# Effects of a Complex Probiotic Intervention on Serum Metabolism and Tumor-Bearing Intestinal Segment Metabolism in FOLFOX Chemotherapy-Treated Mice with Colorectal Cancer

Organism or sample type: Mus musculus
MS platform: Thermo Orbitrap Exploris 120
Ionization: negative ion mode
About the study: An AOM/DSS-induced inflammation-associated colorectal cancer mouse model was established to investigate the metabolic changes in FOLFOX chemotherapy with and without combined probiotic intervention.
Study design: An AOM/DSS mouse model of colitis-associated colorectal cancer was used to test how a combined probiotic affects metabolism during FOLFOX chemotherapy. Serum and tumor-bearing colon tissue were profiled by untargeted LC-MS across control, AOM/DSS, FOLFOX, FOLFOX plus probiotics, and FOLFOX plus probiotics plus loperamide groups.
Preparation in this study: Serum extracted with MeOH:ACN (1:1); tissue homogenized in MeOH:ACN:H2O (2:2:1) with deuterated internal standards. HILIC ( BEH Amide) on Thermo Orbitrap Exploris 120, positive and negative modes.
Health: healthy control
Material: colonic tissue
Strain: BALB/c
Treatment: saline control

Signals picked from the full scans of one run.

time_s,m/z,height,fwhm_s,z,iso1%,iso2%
12,226.994,8.3e6,3,-,-,-
12,489.275,4.7e6,2,1,30,-
13,465.302,3.4e8,2,1,31,3
13,172.991,7.6e7,3,1,7,5
13,187.006,6.1e7,3,1,8,4
13,463.286,3.2e7,2,1,28,-
13,265.147,2.8e7,3,1,14,4
13,188.985,2.0e7,3,-,-,-
13,293.178,1.8e7,3,1,16,-
13,217.051,1.4e7,3,-,-,-
13,201.022,1.2e7,4,1,8,-
13,321.042,8.5e6,3,1,16,-
13,213.149,7.4e6,3,-,-,-
13,117.020,6.1e6,3,-,-,-
13,309.173,5.2e6,3,1,15,-
13,135.970,4.7e6,4,-,-,-
13,337.037,4.6e6,3,1,20,-
13,203.001,3.8e6,6,-,-,-
13,216.055,3.7e6,3,-,-,-
13,229.053,3.3e6,3,-,-,-
13,477.302,2.7e6,2,-,-,-
13,547.305,2.5e6,2,-,-,-
13,473.281,2.1e6,3,-,-,-
14,187.041,2.8e8,3,1,7,1
14,186.045,7.1e7,3,-,-,-
14,325.183,7.1e7,3,1,20,4
14,311.167,6.9e7,3,1,18,4
14,339.198,4.8e7,3,1,22,4
14,257.138,4.2e6,5,-,-,-
14,479.282,4.0e6,3,1,25,-
14,481.297,3.9e6,3,1,27,-
14,353.199,2.7e6,4,-,-,-
15,212.001,6.6e7,4,1,8,4
15,297.152,2.0e7,3,-,-,-
15,126.904,2.0e6,3,-,-,-
15,119.976,3.7e7,2,-,-,-
15,703.548,3.4e7,3,-,-,-
15,303.051,2.2e7,3,1,11,-
15,112.985,1.8e7,3,-,-,-
15,239.059,9.1e6,3,-,-,-
15,223.027,7.3e6,3,-,-,-
15,313.077,6.4e6,2,-,-,-
15,302.055,5.4e6,3,-,-,-
15,165.040,5.3e6,3,-,-,-
15,727.547,5.1e6,3,-,-,-
15,535.271,5.0e6,3,-,-,-
15,700.523,4.7e6,5,-,-,-
15,217.017,4.2e6,3,-,-,-
15,725.531,4.2e6,5,-,-,-
15,683.523,3.5e6,5,-,-,-
15,188.001,2.4e6,3,-,-,-
15,602.445,2.3e6,3,-,-,-
15,236.095,2.0e6,3,-,-,-
16,285.221,2.4e7,3,1,19,-
16,309.221,1.1e7,3,-,-,-
16,211.133,4.0e6,2,-,-,-
17,841.498,1.3e8,2,1,53,-
17,437.289,1.2e8,2,-,-,-
17,415.304,8.7e7,3,-,-,-
17,843.512,7.9e7,2,-,-,-
17,239.128,4.4e7,2,-,-,-
17,181.991,2.1e7,3,-,-,-
17,195.138,1.7e7,2,-,-,-
17,387.273,8.2e6,2,-,-,-
17,158.060,8.2e6,3,-,-,-
17,537.287,3.3e6,3,1,40,-
17,233.011,3.0e6,3,-,-,-
17,218.996,2.9e6,4,-,-,-
17,796.517,2.0e7,2,-,-,-
17,82.954,2.8e6,4,-,-,-
18,607.470,1.6e8,3,-,-,-
18,153.981,7.3e7,2,-,-,-
18,747.514,5.9e7,3,-,-,-
18,357.278,2.5e7,2,-,-,-
18,771.514,2.3e7,4,1,59,-
18,187.050,2.1e7,2,-,-,-
18,773.529,1.7e7,3,1,58,-
18,359.294,1.7e7,3,-,-,-
18,611.501,1.7e7,4,1,38,-
18,355.262,1.5e7,4,-,-,-
18,613.516,1.1e7,4,1,42,-
18,605.456,6.2e6,3,1,27,-
18,80.965,5.9e6,2,-,-,-
18,317.211,5.2e6,3,-,-,-
18,615.532,5.0e6,2,-,-,-
18,361.309,4.3e6,2,-,-,-
18,365.341,3.8e6,3,-,-,-
18,363.325,3.2e6,3,-,-,-
18,681.507,3.1e6,5,-,-,-
18,155.977,2.2e6,2,-,-,-
19,303.231,1.9e9,3,1,22,2
19,281.247,8.3e8,5,1,20,2
19,327.231,7.6e8,3,1,24,-
19,255.232,5.9e8,7,1,17,1
19,279.231,5.7e8,5,1,19,1
19,283.263,3.0e8,5,1,19,2
19,305.247,2.7e8,5,1,21,2
19,331.263,2.1e8,3,1,26,-
19,253.216,1.3e8,7,1,17,-
19,329.247,1.2e8,3,1,25,-
19,585.486,4.4e7,3,1,39,-
19,307.263,4.3e7,5,1,25,-
19,301.216,3.8e7,2,1,24,-
19,722.510,3.4e7,2,1,53,14
19,277.216,2.9e7,7,1,19,13
19,309.278,2.9e7,6,1,21,-
19,583.470,2.8e7,3,-,-,-
19,563.502,2.7e7,2,1,47,-
19,537.486,2.6e7,2,1,35,-
19,587.501,2.4e7,4,-,-,-
19,561.486,2.3e7,2,1,49,-
19,295.226,2.2e7,3,-,-,-
19,293.174,2.1e7,2,1,24,-
19,559.470,2.0e7,4,1,41,-
19,333.279,1.7e7,5,1,36,-
19,269.247,1.6e7,7,-,-,-
19,565.517,1.6e7,2,1,31,15
19,535.471,1.6e7,3,1,43,-
19,750.540,1.5e7,2,1,48,23
19,766.536,1.5e7,2,1,47,-
19,267.232,1.3e7,5,1,18,-
19,337.310,8.0e6,6,-,-,-
19,539.502,7.9e6,2,1,37,-
19,511.470,7.5e6,2,-,-,-
19,295.263,7.3e6,6,1,13,-
19,738.505,6.3e6,3,-,-,-
19,764.518,5.6e6,2,-,-,-
19,762.504,4.7e6,3,-,-,-
19,790.534,4.5e6,4,-,-,-
19,533.455,4.5e6,2,-,-,-
19,763.507,3.8e6,2,-,-,-
19,557.454,3.8e6,2,1,28,-
19,251.200,3.7e6,7,-,-,-
19,742.535,3.6e6,2,-,-,-
19,726.539,3.2e6,4,-,-,-
19,333.205,3.2e6,4,-,-,-
19,788.520,3.1e6,2,-,-,-
19,311.294,3.0e6,4,-,-,-
19,293.210,2.9e6,3,-,-,-
19,304.212,2.8e6,4,-,-,-
19,297.278,2.7e6,5,-,-,-
19,1062.806,2.6e6,3,1,40,-
19,581.454,2.6e6,6,-,-,-
19,249.185,2.6e6,2,-,-,-
19,740.518,2.0e6,4,-,-,-
19,414.211,1.4e7,2,-,-,-
19,351.216,9.5e6,5,1,25,-
19,363.251,2.2e6,3,-,-,-
20,174.055,5.8e6,4,-,-,-
21,377.235,3.6e6,5,1,17,-
21,399.219,3.2e6,4,-,-,-
21,388.209,2.0e6,3,-,-,-
21,254.980,1.4e7,2,-,-,-
21,483.271,1.0e7,5,1,25,-
21,653.452,4.3e6,3,1,46,-
21,353.232,4.0e6,4,-,-,-
21,339.208,2.8e6,5,1,25,-
21,363.207,2.5e6,4,1,37,32
21,270.250,2.1e6,6,-,-,-
22,655.470,2.3e7,3,1,47,-
22,188.034,1.4e7,5,-,-,-
22,659.499,8.4e6,3,1,51,-
22,657.482,7.7e6,3,-,-,-
22,329.238,5.8e6,2,-,-,-
22,629.453,4.6e6,3,1,46,-
22,669.425,2.9e6,3,-,-,-
22,677.452,2.6e6,3,-,-,-
22,241.020,2.2e6,4,-,-,-
22,645.425,2.1e6,3,1,51,-
22,70.164,2.1e6,3,-,-,-
22,379.249,2.0e6,5,-,-,-
23,492.258,4.3e7,3,1,31,-
23,516.258,4.1e7,3,1,32,-
23,119.975,1.8e7,5,-,-,-
23,241.216,1.7e7,8,-,-,-
23,476.276,8.5e6,3,1,25,-
23,520.289,6.0e6,3,1,29,-
23,112.954,5.6e6,3,-,-,-
23,518.274,5.4e6,3,1,27,-
23,220.060,4.7e6,6,1,16,-
23,494.275,4.7e6,3,1,30,-
23,95.952,2.3e6,3,-,-,-
23,251.014,5.0e7,3,1,7,-
23,227.201,2.5e7,5,-,-,-
23,347.257,1.7e7,3,1,28,-
23,223.996,1.2e7,3,-,-,-
23,532.253,1.1e7,2,-,-,-
23,127.998,1.1e7,4,-,-,-
23,345.242,9.3e6,3,1,29,-
23,160.040,8.8e6,7,1,10,-
23,470.274,7.5e6,3,1,30,-
23,188.019,6.5e6,4,-,-,-
23,468.258,6.4e6,3,1,24,-
23,444.258,4.6e6,3,1,38,-
23,225.993,3.4e6,3,-,-,-
23,116.035,2.6e6,3,-,-,-
23,88.004,2.5e6,4,-,-,-
23,472.290,2.5e6,3,-,-,-
23,488.282,2.4e6,2,-,-,-
24,319.226,2.0e8,3,1,21,2
